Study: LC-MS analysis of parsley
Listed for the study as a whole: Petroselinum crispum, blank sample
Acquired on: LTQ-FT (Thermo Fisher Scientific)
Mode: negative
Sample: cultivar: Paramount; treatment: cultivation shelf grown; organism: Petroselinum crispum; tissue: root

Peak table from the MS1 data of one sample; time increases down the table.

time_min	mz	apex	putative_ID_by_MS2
20.94	443.1412	1.7e4
20.94	727.2483	1.3e4
20.94	207.0872	1.3e4
20.94	385.0900	7.1e3
20.94	385.2034	5.1e3
20.94	431.1073	4.8e3
21.16	468.1718	4.6e6
21.16	723.2551	2.1e6
21.16	383.1191	1.1e6
21.16	336.1298	3.2e5
21.16	725.2658	1.8e5
21.16	808.3065	4.9e4
21.16	514.1763	4.1e4
21.16	750.2122	1.9e4
21.16	519.2152	1.9e4
21.16	843.1057	1.8e4
21.16	174.0408	1.8e4
21.16	614.7415	1.6e4
21.16	964.8385	1.5e4
21.16	562.9546	1.5e4
21.16	516.9794	1.4e4
21.16	560.3306	1.2e4
21.16	562.0754	1.1e4
21.16	747.0982	1.1e4
21.43	539.1249	1.1e6
21.43	253.0928	2.3e5
21.43	198.9883	1.2e5
21.43	429.1244	5.5e4
21.43	577.0802	3.0e4
21.43	592.0361	2.9e4
21.43	437.0984	2.9e4
21.43	552.1323	2.7e4
21.43	154.9985	2.0e4
21.43	962.2573	1.2e4
21.43	967.4278	1.0e4
21.43	1127.6568	6.6e3
21.43	563.8402	6.4e3
21.43	385.1841	6.1e3
21.70	385.1346	2.3e6	C14H25O12-
21.70	339.1293	5.4e5	C13H23O10-
21.70	519.1393	1.9e4
21.70	474.1547	1.3e4
21.70	427.1457	8.4e3
21.96	387.1167	8.7e4
21.96	402.1249	7.2e4
21.96	469.0957	4.0e4
21.96	485.0571	1.1e4
21.96	484.0492	6.8e3
21.96	385.2178	5.0e3
22.27	526.1773	9.2e4
22.83	457.1555	2.1e5
22.83	420.0964	1.1e4
23.14	397.1344	6.1e3
23.75	415.1452	2.0e5
23.75	487.1659	1.7e5
23.75	369.1397	3.6e4
23.75	459.1366	3.4e4
24.06	489.0011	1.5e4
24.36	545.1734	7.4e3
24.67	479.0905	5.4e5
24.67	536.1115	3.7e5
24.67	477.1242	2.1e5
24.67	481.0865	5.5e4
24.94	385.1344	9.0e6	C14H25O12-
24.94	339.1292	2.3e6	C13H23O10-
24.94	455.1400	5.1e5
24.94	817.2600	2.6e5
24.94	402.1247	2.4e5
24.94	468.1715	1.8e5
24.94	457.1553	1.2e5
24.94	375.1067	9.4e4
24.94	473.1508	9.1e4
24.94	429.1232	7.2e4
24.94	517.7196	4.9e4
24.94	614.7472	4.8e4
24.94	519.2137	4.5e4
24.94	612.6511	4.1e4
24.94	516.9779	3.3e4
24.94	469.0937	3.3e4
24.94	561.2003	3.3e4
24.94	750.2081	3.0e4
24.94	1120.6260	3.0e4
24.94	560.3221	2.9e4
24.94	610.5759	2.9e4
24.94	443.1387	2.8e4
24.94	377.1018	2.6e4
24.94	563.8346	2.3e4
24.94	539.1240	1.4e4
25.20	547.1873	7.4e4
25.47	423.2607	4.0e4
25.47	205.0352	9.3e3
26.08	295.1031	1.1e5	C11H19O9-
26.08	368.0982	7.8e4	C16H18NO9-
26.08	425.1295	4.8e4
26.08	329.0874	1.7e4
26.35	477.1245	1.4e5
26.96	409.1712	9.5e4	C17H29O11-
26.96	461.1297	8.4e4
26.96	429.1611	5.0e4
26.96	535.1665	3.0e4
26.96	441.1615	2.2e4
26.96	537.1458	2.0e4
27.27	455.1403	2.3e5
27.27	411.1510	5.2e4
27.27	457.1559	2.8e4
27.57	469.1191	8.9e5
27.57	347.0981	1.5e5
27.57	425.1294	1.5e5
27.57	617.2056	1.6e4
27.57	614.7388	1.2e4
27.81	647.2396	4.0e5
27.81	561.2010	1.6e4
27.81	560.3287	5.7e3
28.11	399.1502	4.8e6	C15H27O12-
28.11	353.1450	1.1e6	C14H25O10-
28.11	471.1716	4.7e5
28.11	416.1405	3.2e5
28.11	423.0599	2.4e5	C15H19O12S-
28.11	482.1876	1.5e5
28.11	487.1657	7.5e4
28.11	964.8345	1.8e4
28.11	962.2509	1.6e4
28.11	479.8526	1.2e4
28.11	467.1384	8.6e3
28.41	381.0490	4.7e4
28.41	429.1607	3.9e4
28.72	293.0877	3.1e5
28.72	249.0979	2.9e5
28.72	635.2029	2.9e4
29.05	455.1763	4.1e4
29.36	351.1294	5.3e4	C14H23O10-
29.36	381.1769	9.7e3
29.36	511.1681	8.2e3
29.66	431.1190	2.7e5	C18H23O12-
29.66	513.1825	1.4e5
29.66	469.1561	5.3e4
29.66	409.1712	4.2e4
29.93	541.2129	2.3e4
30.23	279.1084	9.7e4	C11H19O8-
30.23	375.1664	4.5e4
30.53	395.1921	3.0e4
30.53	377.1450	2.5e4
30.53	517.7213	9.5e3
30.81	411.1504	5.4e5	C16H27O12-
30.81	461.1301	8.2e4
31.11	483.1358	1.4e5
31.11	533.1508	7.9e4	C22H29O15-
31.11	359.0980	7.4e4
31.11	351.1164	2.8e4
31.11	447.1147	2.2e4
31.11	439.1456	2.1e4
31.72	445.1344	7.9e4	C19H25O12-
31.72	614.1408	5.9e3
32.02	393.1764	1.6e5	C17H29O10-
32.02	485.0058	1.1e5
32.02	391.1603	1.1e5
32.02	547.1305	2.8e4
32.02	519.1367	2.0e4
32.02	451.1816	1.3e4
32.33	405.1042	1.4e4
32.63	423.1504	3.5e5	C17H27O12-
32.63	599.1974	4.4e4
32.63	537.1817	1.1e4
32.93	263.1134	5.4e4
32.93	523.2027	5.1e4
32.93	539.1982	1.7e4
33.24	477.1613	2.3e5
33.24	461.1298	1.7e5	C19H25O13-
33.24	361.1500	4.5e4
33.24	329.0876	1.7e4
33.54	591.1923	2.1e5	C25H35O16-
33.54	383.1016	8.2e4
33.54	449.1667	4.3e4
33.54	605.1728	1.2e4
33.84	527.2341	1.0e5
33.84	389.1084	3.6e4
33.84	343.1032	3.1e4
33.84	748.6505	1.1e4
33.84	533.1586	9.4e3
33.84	526.2199	9.1e3
33.84	518.4633	7.1e3
33.84	560.7601	6.8e3
33.84	518.8387	5.9e3
34.07	445.1345	1.5e6	C19H25O12-
34.07	519.1353	3.4e5
34.07	962.2491	1.7e4
34.07	516.9763	1.3e4
34.07	562.9557	1.2e4
34.07	563.8368	1.1e4
34.07	675.7603	8.9e3
34.37	393.1763	9.5e4
34.37	475.1454	6.1e4
34.37	614.1832	2.8e4
34.37	357.1181	1.6e4
34.37	962.2612	1.1e4
34.67	513.2185	2.2e4
34.96	417.1035	5.9e5	C17H21O12-
34.96	727.2070	2.1e5
34.96	323.1346	1.1e5
35.19	666.2315	8.0e5
35.49	425.1659	5.7e5	C17H29O12-
35.49	379.1606	1.3e5
35.49	713.2287	1.1e5	C32H41O18-
35.49	523.2032	4.5e4
35.79	547.1299	1.0e5
35.79	515.2338	8.5e4
36.06	457.1346	6.7e5
36.06	483.2078	6.0e5	C20H35O13-
36.06	371.0979	3.0e5	C16H19O10-
36.06	967.4233	1.5e4
36.06	675.7501	8.5e3
36.36	1124.1256	1.1e4
36.66	525.2186	3.4e4
36.96	507.2075	4.0e5
36.96	603.1926	1.3e5
36.96	461.2029	6.9e4
36.96	445.1343	5.5e4
36.96	524.2001	3.1e4
36.96	520.7202	6.0e3
37.26	749.2127	3.4e5
37.26	433.2073	3.1e4
37.26	560.3256	1.0e4
37.26	846.0749	8.3e3
37.49	517.1559	3.5e5
37.49	515.1404	1.6e5
37.49	559.1670	8.1e4
37.49	495.2079	2.3e4
37.49	387.1130	8.0e3
37.78	583.2024	1.6e6	C27H35O14-
37.78	537.1971	4.7e4
37.78	485.2239	3.4e4
38.08	503.1768	3.1e5	C22H31O13-
38.08	361.1501	1.5e5	C16H25O9-
38.08	611.1613	1.2e5
38.08	799.2286	1.1e5
38.08	511.2381	6.5e4
38.08	433.1714	2.1e4
38.08	435.1882	2.0e4
38.38	551.1763	2.9e5	C26H31O13-
38.38	501.1609	1.9e5	C22H29O13-
38.38	575.1574	9.8e3
38.68	699.2492	4.1e4
38.68	674.2280	2.6e4
38.99	531.1351	4.7e5
38.99	507.2076	3.2e5	C22H35O13-
38.99	305.0691	6.4e4
38.99	497.2237	5.8e4
38.99	727.2562	1.9e4
39.26	505.1922	7.6e4
39.50	509.2236	2.9e5	C22H37O13-
39.50	503.1767	1.2e5	C22H31O13-
39.50	779.2731	4.2e4
39.50	526.2162	2.2e4
39.80	553.1920	4.3e6	C26H33O13-
39.80	591.1933	5.3e4
39.80	962.2583	2.3e4
40.08	487.0912	9.2e4
40.08	361.1503	7.8e4
40.08	597.1832	5.7e4
40.08	518.4669	7.6e3
40.38	587.1613	1.5e5
40.38	811.1906	1.2e5
40.38	559.1661	9.8e4
40.38	415.1611	2.9e4
40.38	625.2099	2.1e4
40.69	637.1772	1.5e5
40.98	391.1605	2.3e4
41.25	371.1346	2.5e5
41.25	533.1870	1.5e5
41.25	525.2183	2.5e4
41.25	1127.6572	1.0e4
41.25	600.2577	8.7e3
41.56	513.1601	3.4e4
41.56	819.2733	2.6e4
41.56	967.4387	1.5e4
41.56	847.0707	9.8e3
41.86	781.2184	6.2e5
41.86	419.1921	2.7e5
41.86	417.1765	2.5e5
41.86	581.1867	1.3e5
42.14	593.2091	6.4e4
42.44	511.2391	9.1e5	C22H39O13-
42.44	507.2079	2.8e5	C22H35O13-
42.44	465.2336	1.5e5
42.44	461.2031	4.1e4
42.44	479.2132	3.4e4
42.44	433.1160	1.7e4
42.74	589.1767	3.8e5
42.74	591.1910	1.3e5
42.74	517.7209	2.0e4
43.02	619.1872	3.4e6
43.02	421.0812	9.3e4
43.02	843.1063	2.8e4
43.02	552.7385	1.5e4
43.02	614.1529	1.1e4
43.32	571.2173	2.8e4
43.62	535.1819	1.2e5
43.62	509.2240	1.2e5
43.62	552.7568	1.4e4
43.62	518.8408	1.2e4
43.89	203.0825	3.4e5	C11H11N2O2-
43.89	610.5714	1.3e4
44.14	551.2678	2.2e4
44.14	497.2239	1.7e4
44.45	593.2832	4.0e4
44.45	415.1610	2.7e4
44.72	387.1661	9.5e4
44.72	417.1769	3.5e4
45.03	811.1918	1.5e5
45.03	414.1488	7.0e4
45.28	591.2664	1.4e4
45.49	609.1453	7.7e6	C27H29O16-
45.49	563.1403	3.8e6	Apiin, C26H28O14 [M-H]-
45.49	692.1820	4.5e5
45.49	962.2533	8.7e4
45.49	519.2139	8.5e4
45.49	1120.6420	6.3e4
45.49	967.4346	5.6e4
45.49	562.0755	5.5e4
45.49	561.1967	5.5e4
45.49	675.7596	4.4e4
45.49	560.3221	3.6e4
45.49	748.6440	2.7e4
45.90	677.0219	2.6e4
45.90	747.0943	2.0e4
46.23	489.1973	8.7e4
46.52	687.2286	4.7e6
46.52	1189.3157	9.1e4
46.70	613.2126	1.6e5
46.70	577.2865	3.6e4
46.99	673.2197	4.5e4
47.18	413.1454	1.0e5
47.18	417.1763	1.0e5
47.76	605.1505	4.5e6	C28H29O15-
47.76	612.6507	5.5e4
47.76	518.4657	3.9e4
47.76	1127.6592	3.6e4
48.04	649.1398	1.6e7
48.04	1299.2852	6.3e6
48.04	974.7145	4.3e6
48.04	1300.7943	5.8e5
48.04	517.7209	1.1e5
48.04	614.7429	8.3e4
48.04	562.9582	7.8e4
48.04	964.8325	7.8e4
48.04	712.1379	7.8e4
48.04	1124.1293	7.6e4
48.04	750.2126	7.2e4
48.04	516.9748	6.9e4
48.04	677.0271	6.2e4
48.04	967.4238	5.5e4
48.04	748.6544	5.3e4
48.04	959.6823	4.5e4
48.04	847.0646	4.3e4
48.38	671.9695	1.4e4
48.61	635.1613	8.9e5	C29H31O16-
48.91	679.1507	6.8e6	C30H31O18-
48.91	491.2133	1.0e5
48.91	1045.3278	6.3e4
48.91	575.2704	2.5e4
48.91	553.2059	2.4e4
49.19	575.1967	2.5e4
49.19	667.2041	1.8e4
49.48	735.1405	5.0e6
49.48	647.1613	4.8e5
49.78	753.3118	3.2e5
49.78	821.2137	1.5e5
49.78	865.2917	6.1e4
50.08	685.2125	6.6e5
50.08	765.1517	8.0e4
50.08	687.2171	7.0e4
50.08	561.1980	1.4e4
50.08	943.3452	1.2e4
50.08	518.8419	9.8e3
50.68	481.2292	1.2e5
50.68	493.2291	1.1e5
50.68	761.2290	7.9e4
50.68	795.2869	1.5e4
50.94	871.3214	1.9e6
50.94	891.3070	2.1e5
50.94	547.1086	5.5e4
50.94	519.2160	3.2e4
50.94	610.5692	2.2e4
50.94	677.0275	1.7e4
51.15	669.2177	4.8e6
51.15	937.3120	1.3e6
51.43	905.2844	1.6e5
51.43	907.2969	5.0e4
51.72	543.1714	7.1e5
51.72	651.1534	2.1e5
51.72	869.3068	1.1e5
51.72	606.1546	4.2e4
51.72	708.2905	3.5e4
51.72	577.2130	3.1e4
52.03	693.1663	3.1e5
52.03	879.2703	4.5e4
52.03	884.3155	1.7e4
52.32	871.3203	9.2e5
52.32	710.3064	1.2e5
52.32	887.3165	5.8e4
